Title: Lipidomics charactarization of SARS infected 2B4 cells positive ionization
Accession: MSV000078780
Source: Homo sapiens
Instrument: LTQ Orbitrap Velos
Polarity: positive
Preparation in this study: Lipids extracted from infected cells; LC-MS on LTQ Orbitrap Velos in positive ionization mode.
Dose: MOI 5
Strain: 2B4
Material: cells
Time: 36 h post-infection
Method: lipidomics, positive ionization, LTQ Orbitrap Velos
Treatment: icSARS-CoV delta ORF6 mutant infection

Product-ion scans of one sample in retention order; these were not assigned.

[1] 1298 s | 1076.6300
[1059.739|169; 1059.062|35; 1020.666|23; 1013.749|32; 836.404|32; 835.487|999; 834.530|432; 833.534|112; 794.507|42; 551.409|145; 550.418|169; 549.390|138; 266.246|24; 265.149|67]

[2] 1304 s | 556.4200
[556.420|107; 539.388|105; 538.292|118; 500.389|33; 415.271|98; 374.199|149; 304.245|37; 297.123|999; 286.195|24; 270.251|385; 241.034|51; 197.027|50; 181.058|26; 169.039|37]

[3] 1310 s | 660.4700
[513.312|166; 512.307|106; 457.247|154; 419.195|146; 418.192|174; 401.185|240; 400.182|321; 309.196|406; 308.193|707; 307.189|556; 253.133|333; 252.131|757; 251.127|808; 184.073|999]

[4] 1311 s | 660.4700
[643.437|92; 642.491|51; 625.449|46; 587.402|295; 586.383|108; 569.392|67; 537.233|61; 531.340|999; 530.372|481; 529.389|94; 513.333|96; 512.344|47; 475.269|121; 474.281|94]

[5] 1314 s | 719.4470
[544.301|256; 526.291|122; 488.240|999; 470.229|211; 432.178|304; 414.167|64; 368.170|85; 340.188|293; 267.123|121; 237.111|73; 232.182|82; 219.174|221; 184.073|311; 176.119|462]

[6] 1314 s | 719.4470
[656.413|91; 638.402|32; 600.365|204; 590.176|47; 582.363|27; 572.255|28; 544.905|37; 544.286|999; 534.236|170; 516.226|133; 488.221|197; 478.110|47; 368.148|35; 366.240|32]

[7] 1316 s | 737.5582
[720.466|879; 719.448|999; 707.500|164; 701.400|231; 681.390|288; 677.449|474; 663.543|121; 639.592|633; 562.437|132; 552.512|271; 475.370|203; 454.299|117; 263.197|442; 184.024|188]

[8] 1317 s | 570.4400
[561.667|56; 553.400|281; 552.434|408; 526.455|126; 522.468|45; 514.344|44; 395.251|51; 388.203|999; 361.258|240; 360.251|378; 330.276|58; 311.150|612; 304.229|272; 270.229|189]

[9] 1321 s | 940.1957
[923.101|100; 584.159|147; 566.156|999; 538.248|22; 339.958|83]

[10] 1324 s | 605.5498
[588.408|272; 587.396|317; 549.524|77; 535.402|164; 531.563|178; 341.263|74; 321.245|171; 267.220|331; 266.210|91; 265.211|999; 247.186|176; 184.016|72; 151.068|69; 135.051|71]

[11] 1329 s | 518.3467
[501.324|642; 500.353|999; 499.430|151; 483.337|453; 482.476|100; 472.290|442; 462.338|664; 461.387|212; 459.325|115; 458.414|92; 445.251|391; 444.488|96; 389.279|108; 262.289|213]

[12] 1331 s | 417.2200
[399.237|221; 389.822|37; 389.200|790; 375.135|62; 361.140|999; 347.124|70; 343.222|20; 323.113|44; 311.120|82; 305.039|28; 297.097|73; 129.031|191; 121.051|31; 119.014|35]

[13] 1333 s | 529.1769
[512.169|999; 511.530|313; 510.426|93; 473.287|598; 456.339|50; 455.321|163; 403.231|33; 388.311|60; 387.300|88; 339.983|97; 332.269|30; 329.198|36; 315.255|41; 155.071|63]

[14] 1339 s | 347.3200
[329.052|159; 291.297|360; 291.117|317; 291.077|424; 290.297|236; 165.057|214; 163.952|189; 151.096|999; 149.037|167; 144.132|161; 141.946|159; 133.086|721; 124.850|164; 108.044|379]

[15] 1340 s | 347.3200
[329.213|214; 319.240|21; 311.179|27; 291.159|198; 290.299|36; 285.251|272; 277.155|224; 263.112|21; 259.220|61; 221.070|45; 197.226|20; 151.073|999; 133.043|242; 89.030|165]

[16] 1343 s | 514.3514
[505.570|54; 497.342|392; 496.463|156; 495.435|40; 458.245|58; 444.536|28; 443.427|61; 441.273|999; 440.447|30; 399.370|46; 385.229|56; 288.279|60; 271.267|50; 270.254|174]

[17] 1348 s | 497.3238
[480.331|118; 479.346|450; 478.434|31; 461.205|82; 459.264|34; 451.325|121; 442.216|112; 441.215|999; 395.218|29; 385.158|34; 381.199|84; 367.333|46; 342.290|34; 184.102|31]

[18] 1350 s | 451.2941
[451.291|696; 433.282|22; 421.284|32; 415.317|999; 397.307|28; 381.216|121; 351.205|197; 345.240|61; 315.229|94]

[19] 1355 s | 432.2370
[414.078|72; 386.307|63; 385.306|98; 376.340|85; 361.269|122; 329.244|117; 316.232|135; 315.228|411; 288.232|192; 279.192|68; 233.150|103; 173.143|71; 172.141|612; 171.138|999]

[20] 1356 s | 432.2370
[415.200|999; 414.260|550; 413.436|181; 386.325|114; 376.290|201; 361.243|128; 329.185|265; 322.966|133; 320.918|312; 315.220|206; 288.184|355; 273.225|127; 172.086|588; 171.081|785]

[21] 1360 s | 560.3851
[551.206|40; 543.362|999; 542.323|388; 525.331|95; 504.297|60; 490.358|105; 489.375|61; 446.387|62; 445.396|62; 419.344|62; 417.244|236; 343.112|126; 291.209|71; 243.102|54]

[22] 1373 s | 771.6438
[503.145|62; 433.484|76; 433.235|83; 417.716|61; 312.826|69; 305.209|78; 229.165|70; 203.210|68; 199.943|60; 195.003|224; 185.076|107; 184.073|999; 145.908|62; 133.085|81]

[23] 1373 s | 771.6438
[754.550|999; 753.513|419; 736.564|76; 735.652|64; 680.409|53; 674.637|59; 673.616|203; 630.586|121; 599.509|62; 586.546|115; 459.254|85; 433.349|84; 194.868|73; 184.052|169]

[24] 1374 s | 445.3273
[429.095|80; 427.301|192; 415.319|118; 389.209|133; 346.249|26; 345.240|999; 288.255|26]

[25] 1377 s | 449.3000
[432.262|149; 431.332|384; 421.294|185; 419.243|190; 413.302|349; 407.257|86; 393.206|999; 392.245|163; 379.151|153; 343.273|155; 299.259|175; 239.099|423; 177.043|94; 133.025|175]

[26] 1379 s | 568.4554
[568.457|413; 550.446|62; 358.198|999; 340.167|31; 310.160|35; 281.123|339; 195.086|208; 149.083|20]

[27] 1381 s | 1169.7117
[1169.720|116; 1152.753|41; 1151.726|999; 1134.673|41; 1125.132|58; 1082.680|64; 860.674|131; 856.580|48; 716.739|69; 698.659|298; 554.598|58; 536.521|192; 518.590|68; 302.369|104]

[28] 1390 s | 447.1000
[428.320|93; 416.321|119; 391.239|949; 390.228|75; 347.245|92; 346.243|999; 345.240|325; 335.177|133; 321.161|218; 270.279|37; 265.099|81; 247.205|87; 163.111|34; 135.080|94]

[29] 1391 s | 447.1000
[431.069|74; 430.285|25; 429.285|149; 428.331|57; 416.311|27; 411.273|21; 391.216|999; 390.217|37; 347.185|21; 346.208|125; 345.189|45; 321.079|33; 305.234|32]

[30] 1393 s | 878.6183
[791.455|202; 634.603|56; 630.825|65; 460.956|59; 332.913|52; 294.007|58; 286.989|182; 283.018|142; 273.851|55; 260.118|75; 205.941|60; 185.221|56; 184.073|999; 153.034|50]

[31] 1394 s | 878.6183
[861.645|174; 860.589|725; 843.518|103; 819.569|71; 791.544|203; 749.467|156; 731.414|68; 693.441|116; 637.476|52; 619.485|999; 618.577|57; 597.498|83; 536.516|141; 282.948|268]

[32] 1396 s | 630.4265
[613.406|393; 612.434|36; 595.151|21; 574.321|87; 557.306|53; 459.912|39; 459.265|999; 403.194|485; 347.130|99; 342.273|34; 341.258|42; 172.051|286; 155.003|62]

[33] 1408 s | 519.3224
[519.319|42; 463.260|433; 441.292|43; 407.198|999; 403.240|31; 389.188|42; 385.229|41; 351.135|119; 347.177|211; 333.125|25; 329.166|33; 291.115|68]

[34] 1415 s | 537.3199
[520.198|477; 519.456|712; 518.540|999; 507.604|105; 506.521|160; 504.116|125; 439.173|151; 289.166|150; 282.099|76; 270.066|120; 269.064|863; 264.241|107; 209.093|83; 191.089|268]

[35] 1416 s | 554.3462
[537.345|999; 536.324|180; 510.419|35; 498.301|81; 413.267|110; 372.188|67; 344.185|117; 304.259|123; 295.157|559; 286.260|35; 270.249|144; 211.058|61; 183.074|39; 169.042|40]

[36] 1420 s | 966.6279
[949.618|88; 931.609|206; 893.535|856; 875.536|462; 837.469|999; 819.489|326; 671.492|23; 599.407|21]

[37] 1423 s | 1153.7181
[1135.649|999; 1118.831|132; 1114.054|140; 1108.612|120; 1093.714|159; 1068.687|272; 1066.991|135; 1050.192|106; 888.435|196; 862.722|159; 700.752|159; 699.601|124; 538.554|118; 520.723|178]

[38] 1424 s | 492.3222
[475.312|282; 474.335|999; 456.413|26; 449.275|25; 436.247|111; 435.291|21; 338.328|285; 320.286|35; 210.126|57]

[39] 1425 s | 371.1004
[355.060|999; 353.262|99; 315.182|415; 314.187|42; 283.193|42; 259.108|115]

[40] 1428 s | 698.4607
[681.449|589; 680.454|157; 668.557|30; 663.422|103; 625.345|999; 607.429|124; 600.545|104; 569.275|76; 536.525|266; 520.505|67; 518.503|563; 506.580|23; 403.286|32; 264.265|33]

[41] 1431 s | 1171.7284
[1154.775|171; 1153.926|485; 1144.966|91; 1136.754|199; 1115.765|104; 1039.218|70; 1017.363|175; 978.696|78; 880.748|263; 880.139|135; 718.561|369; 556.531|999; 538.624|224; 383.048|88]

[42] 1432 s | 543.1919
[526.225|999; 525.453|503; 524.473|154; 508.378|212; 507.479|102; 496.312|117; 487.291|335; 486.315|170; 482.370|118; 481.403|68; 339.944|62; 283.178|71; 270.256|70; 169.154|65]

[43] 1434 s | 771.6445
[754.549|524; 753.556|999; 673.613|269; 630.580|200; 599.555|188; 577.510|142; 461.212|315; 460.274|351; 459.235|409; 433.264|470; 432.203|199; 431.174|140; 407.299|145; 183.996|362]

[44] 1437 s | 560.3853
[551.618|147; 543.382|621; 542.352|999; 525.293|107; 524.390|52; 504.305|318; 503.442|40; 490.458|36; 486.366|94; 473.366|38; 471.192|93; 419.318|135; 417.157|120; 177.028|114]

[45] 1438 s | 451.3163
[451.320|999; 434.300|25; 433.309|129; 423.299|23; 421.286|26; 416.366|33; 415.322|252; 413.318|36; 395.239|108; 394.260|27; 381.204|117; 369.194|48; 351.186|179; 233.127|27]

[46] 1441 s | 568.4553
[551.462|852; 550.502|227; 524.449|54; 520.446|73; 512.259|52; 498.392|58; 358.183|400; 332.302|117; 298.284|53; 281.128|999; 195.077|592; 167.050|132; 151.058|38; 149.054|60]

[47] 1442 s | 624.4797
[606.493|47; 414.227|36; 340.263|29; 339.278|40; 338.186|57; 337.186|999; 332.332|44; 314.281|46; 313.263|64; 293.192|33; 281.124|286; 237.105|32; 140.981|42]

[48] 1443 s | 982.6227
[965.612|61; 964.678|55; 947.505|86; 938.731|22; 922.744|31; 909.561|499; 891.568|369; 853.504|999; 835.497|472; 797.402|92; 779.430|52; 741.397|32; 689.409|48; 671.472|77]

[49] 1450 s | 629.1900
[612.405|69; 611.453|246; 610.522|68; 594.184|103; 573.347|62; 446.101|72; 372.061|181; 371.058|125; 345.238|138; 343.265|171; 342.287|943; 341.284|999; 269.246|63; 223.106|68]

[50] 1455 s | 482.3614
[465.315|999; 464.394|199; 426.253|69; 409.251|146; 341.278|25; 259.117|84]

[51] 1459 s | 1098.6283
[1081.733|64; 983.578|107; 965.533|38; 909.462|100; 857.443|366; 833.477|999; 793.431|82; 777.479|44; 741.400|43; 609.417|30; 573.389|72; 549.328|333; 493.212|32; 289.095|128]

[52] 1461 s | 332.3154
[315.241|102; 314.292|774; 313.278|77; 297.226|75; 296.247|41; 285.250|35; 284.265|827; 276.130|72; 275.176|40; 274.213|50; 261.113|43; 122.054|999; 86.037|44; 74.090|53]

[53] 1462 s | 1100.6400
[1083.513|147; 985.597|142; 911.572|107; 859.480|471; 858.486|174; 835.473|999; 834.474|497; 833.521|98; 742.317|76; 551.294|143; 550.313|260; 549.299|174; 290.156|76; 289.118|127]

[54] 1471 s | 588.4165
[579.667|30; 571.342|340; 570.419|224; 569.721|29; 553.430|77; 552.333|34; 532.383|114; 518.396|45; 455.391|32; 447.451|30; 441.363|30; 425.408|38; 392.384|32; 132.067|999]

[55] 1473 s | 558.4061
[549.604|306; 541.438|421; 540.416|999; 522.343|310; 520.397|153; 502.269|730; 485.415|173; 469.332|225; 417.351|355; 299.257|229; 298.168|167; 288.254|173; 271.236|171; 270.253|235]

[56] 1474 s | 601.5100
[601.519|46; 583.322|32; 368.263|22; 344.253|27; 315.241|559; 314.237|999; 313.244|566; 271.194|37; 270.185|72; 269.186|50; 204.119|35; 203.109|35]

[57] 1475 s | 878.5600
[862.978|133; 861.629|412; 860.597|999; 843.678|183; 712.453|143; 693.529|204; 640.469|126; 621.495|189; 618.626|147; 599.586|146; 594.398|232; 510.497|295; 286.957|340; 184.009|171]

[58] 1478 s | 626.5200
[369.273|37; 343.259|25; 340.282|737; 339.269|999; 314.253|21; 313.246|52; 270.214|48; 269.219|66; 203.142|48; 201.128|25; 199.139|23; 171.073|24; 157.082|21]

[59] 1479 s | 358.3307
[358.336|828; 341.266|20; 340.250|103; 302.183|136; 301.222|31; 298.293|999; 272.275|398; 270.212|58; 148.043|27; 87.040|122]

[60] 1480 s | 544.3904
[536.719|76; 529.657|63; 528.372|999; 527.407|731; 526.438|50; 517.370|108; 510.381|140; 509.353|103; 499.442|94; 489.221|530; 485.384|215; 471.320|94; 270.321|53; 263.132|64]
